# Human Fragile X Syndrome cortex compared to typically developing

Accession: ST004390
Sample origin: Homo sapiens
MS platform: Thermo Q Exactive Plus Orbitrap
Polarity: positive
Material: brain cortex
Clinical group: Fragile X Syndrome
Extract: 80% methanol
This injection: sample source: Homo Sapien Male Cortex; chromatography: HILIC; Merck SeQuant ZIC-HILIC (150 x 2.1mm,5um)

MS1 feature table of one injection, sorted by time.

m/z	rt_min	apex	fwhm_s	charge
208.133	3.44	3.8e4	17	-
278.038	3.46	1.4e5	13	-
225.121	3.46	1.2e5	32	-
550.628	3.46	4.5e4	25	-
731.604	3.49	4.7e4	22	-
136.084	3.49	4.2e4	29	-
259.129	3.49	4.0e4	9	-
178.115	3.49	3.7e4	13	-
328.093	3.49	3.7e4	12	-
212.084	3.51	9.5e4	23	-
231.055	3.51	6.0e4	22	-
257.149	3.51	5.3e4	45	-
182.009	3.51	3.3e4	12	-
229.118	3.54	5.7e4	38	-
139.075	3.54	3.7e4	13	-
370.208	3.54	3.2e4	12	-
558.561	3.56	4.8e5	6	1
530.529	3.56	3.0e5	10	1
212.103	3.56	1.7e5	16	-
576.571	3.56	1.5e5	6	-
760.583	3.56	3.9e4	13	-
140.107	3.56	3.6e4	20	-
199.144	3.56	3.6e4	10	-
76.076	3.56	3.4e4	25	-
106.087	3.59	1.2e5	28	-
383.217	3.59	8.5e4	85	-
400.244	3.59	8.3e4	72	-
149.060	3.59	5.3e4	35	-
156.050	3.59	4.5e4	31	-
222.112	3.59	3.7e4	13	-
74.072	3.61	4.4e5	10	-
154.061	3.61	4.1e5	28	-
134.081	3.61	1.8e5	28	-
306.111	3.61	8.8e4	62	-
256.300	3.61	8.0e4	49	-
191.164	3.61	7.7e4	80	-
204.087	3.61	7.5e4	39	-
195.076	3.61	6.7e4	35	-
204.123	3.61	5.7e4	49	-
226.107	3.61	3.3e4	13	-
73.077	3.63	2.1e5	17	-
286.103	3.63	1.6e5	29	-
133.061	3.63	6.6e4	60	-
154.123	3.63	5.6e4	88	-
304.148	3.63	4.3e4	26	-
223.096	3.63	4.1e4	16	-
420.331	3.66	4.7e4	22	-
119.086	3.68	5.5e5	31	-
159.075	3.68	8.9e4	32	-
120.045	3.68	7.1e4	26	-
108.081	3.68	5.5e4	29	-
152.065	3.68	5.3e4	38	-
180.138	3.68	4.4e4	25	-
294.145	3.71	2.9e5	54	-
112.051	3.71	2.6e5	36	-
377.145	3.71	2.2e5	28	-
139.050	3.71	1.5e5	41	-
286.958	3.71	8.5e4	117	-
212.106	3.71	7.5e4	52	-
268.137	3.71	6.0e4	33	-
219.174	3.71	5.3e4	75	-
168.069	3.73	5.3e5	6	-
152.071	3.73	4.3e5	22	1
558.560	3.73	4.2e5	6	-
103.956	3.73	4.1e5	4	-
105.954	3.73	3.0e5	19	-
530.529	3.73	2.9e5	6	-
435.167	3.73	2.3e5	10	-
278.038	3.73	2.2e5	12	-
200.143	3.73	1.9e5	15	-
290.074	3.73	1.7e5	7	-
292.300	3.73	1.6e5	12	-
127.123	3.73	1.5e5	6	-
423.130	3.73	1.5e5	12	-
191.085	3.73	1.5e5	17	-
183.095	3.73	1.2e5	7	-
437.165	3.73	1.1e5	17	-
229.170	3.73	1.0e5	23	-
129.048	3.73	8.5e4	26	-
128.144	3.73	7.7e4	17	-
209.107	3.73	7.0e4	17	-
244.189	3.73	5.4e4	19	-
166.097	3.73	4.8e4	15	-
206.048	3.73	4.4e4	35	-
114.062	3.73	4.4e4	45	-
416.212	3.73	4.0e4	9	-
233.059	3.73	3.8e4	10	-
199.169	3.76	5.4e4	44	-
339.264	3.76	5.1e4	38	-
119.086	3.78	5.4e5	6	1
221.095	3.78	2.6e5	49	-
303.145	3.78	2.3e5	65	-
306.145	3.78	1.0e5	39	-
163.097	3.78	5.6e4	57	-
139.087	3.78	5.4e4	17	-
112.076	3.78	5.3e4	39	-
116.062	3.78	5.0e4	36	-
226.180	3.78	4.6e4	33	-
218.084	3.78	4.1e4	17	-
152.118	3.78	3.7e4	12	-
137.107	3.80	2.2e5	28	-
115.087	3.80	1.9e5	44	-
121.040	3.80	1.9e5	36	-
134.060	3.80	1.3e5	39	-
118.123	3.80	9.8e4	78	-
212.087	3.80	9.6e4	19	-
238.107	3.80	6.5e4	48	-
188.107	3.80	6.2e4	29	-
173.115	3.80	6.2e4	9	-
202.123	3.80	5.9e4	26	-
171.185	3.80	5.6e4	33	-
253.216	3.80	4.9e4	65	-
278.247	3.80	4.9e4	33	-
218.211	3.80	3.9e4	17	-
240.102	3.83	1.1e5	26	-
146.027	3.83	9.7e4	68	-
428.275	3.83	8.5e4	90	-
144.102	3.83	4.2e4	38	-
340.198	3.83	3.8e4	6	-
134.118	3.83	3.4e4	19	-
160.097	3.85	1.2e5	51	-
283.103	3.85	1.2e5	28	-
230.248	3.85	1.2e5	49	-
324.217	3.85	5.3e4	46	-
85.051	3.85	4.5e4	36	-
225.196	3.85	4.3e4	17	-
343.295	3.85	3.8e4	22	-
168.066	3.88	5.2e5	23	1
215.094	3.88	6.1e4	46	-
143.081	3.88	5.6e4	44	-
150.055	3.90	5.7e5	22	-
180.113	3.90	7.4e4	68	-
440.250	3.90	7.4e4	64	-
140.071	3.90	6.3e4	51	-
212.164	3.90	4.7e4	13	-
92.058	3.90	4.4e4	12	-
180.088	3.92	2.2e5	29	-
286.176	3.92	1.8e5	55	-
124.039	3.92	1.6e5	35	-
373.321	3.92	1.0e5	179	-
435.167	3.92	9.3e4	7	-
290.074	3.92	7.0e4	7	-
261.121	3.92	5.9e4	109	-
187.144	3.92	5.5e4	48	-
122.060	3.92	4.9e4	36	-
198.055	3.92	4.0e4	10	-
75.056	3.92	4.0e4	19	-
139.075	3.92	4.0e4	19	-
119.086	3.95	5.5e5	16	-
235.075	3.95	4.3e5	41	-
357.213	3.95	1.4e5	68	-
290.171	3.95	1.3e5	57	-
241.093	3.95	6.5e4	19	-
246.133	3.95	5.2e4	42	-
118.091	3.95	5.1e4	15	-
155.107	3.95	4.5e4	19	-
178.130	3.95	4.1e4	12	-
217.118	3.95	3.9e4	22	-
242.113	3.97	3.1e5	60	-
312.130	3.97	2.6e5	33	-
113.035	3.97	2.4e5	23	-
247.144	3.97	8.3e4	26	-
198.112	3.97	4.3e4	7	-
209.102	4.00	3.0e5	65	-
316.186	4.00	1.6e5	85	-
109.076	4.00	9.0e4	70	-
222.116	4.00	7.7e4	38	-
193.122	4.00	7.4e4	87	-
183.102	4.00	5.5e4	46	-
188.038	4.02	4.1e5	33	1
211.105	4.02	2.2e5	46	-
275.100	4.02	1.3e5	30	-
235.080	4.02	6.2e4	43	-
370.208	4.02	5.8e4	23	-
259.129	4.02	4.4e4	14	-
423.260	4.05	5.7e4	39	-
284.197	4.07	2.0e5	73	-
224.103	4.07	9.4e4	55	-
180.069	4.07	8.6e4	20	-
182.081	4.07	6.3e4	9	-
210.112	4.07	5.1e4	19	-
166.097	4.07	5.0e4	27	-
156.998	4.07	5.0e4	9	-
430.221	4.07	3.4e4	13	-
217.064	4.09	1.7e5	42	-
254.102	4.09	1.2e5	23	-
320.181	4.09	1.1e5	36	-
173.128	4.09	9.2e4	42	-
122.071	4.09	7.2e4	73	-
343.197	4.09	7.0e4	68	-
331.197	4.09	5.7e4	20	-
178.130	4.09	5.0e4	13	-
116.062	4.09	4.7e4	7	-
82.066	4.09	4.3e4	12	-
190.050	4.09	3.6e4	7	-
136.084	4.09	3.6e4	12	-
100.112	4.12	5.5e5	61	-
119.086	4.12	4.5e5	14	-
168.069	4.12	3.9e5	6	-
96.081	4.12	3.5e5	68	-
